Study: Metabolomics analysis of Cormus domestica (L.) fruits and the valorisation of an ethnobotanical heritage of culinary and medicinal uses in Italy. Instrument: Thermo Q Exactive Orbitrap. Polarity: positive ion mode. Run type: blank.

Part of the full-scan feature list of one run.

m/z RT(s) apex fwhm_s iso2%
290.9863 790 8.9e5 10 -
111.0204 790 8.2e5 10 -
188.9909 790 7.6e5 10 -
178.9997 790 6.6e5 16 -
133.9614 790 5.8e5 23 -
164.9902 790 5.1e5 11 -
123.0031 790 5.0e5 7 -
97.9515 790 4.6e5 9 -
322.9515 790 4.4e5 2 -
144.9534 790 4.4e5 2 -
335.1250 790 3.8e5 3 -
170.9441 790 1.6e6 10 -
192.9794 790 1.3e6 18 -
182.9020 790 8.7e5 16 -
174.9874 790 6.5e5 5 -
166.9880 790 5.7e5 9 -
247.0123 790 4.3e5 3 -
172.9868 791 1.8e6 6 -
149.0184 791 1.7e6 4 -
116.9903 791 1.5e6 5 -
274.9681 791 4.6e5 4 -
111.0803 791 3.7e5 2 -
187.9749 791 3.8e5 3 -
100.0756 791 4.3e5 5 -
144.1017 791 3.4e5 3 -
166.9455 792 1.0e6 2 -
142.9566 792 6.3e5 3 -
85.0759 792 3.2e5 3 -
174.1850 792 3.8e5 4 -
156.0418 792 8.1e5 4 -
161.9856 792 4.2e5 2 -
192.9756 792 3.6e5 4 -
273.1671 792 3.5e5 3 -
186.9577 792 3.4e5 2 -
172.9725 792 1.4e6 3 -
294.9045 792 1.1e6 7 -
140.0680 792 1.0e6 8 -
320.8690 792 9.3e5 6 -
174.9691 792 7.5e5 4 -
116.9911 792 7.3e5 9 -
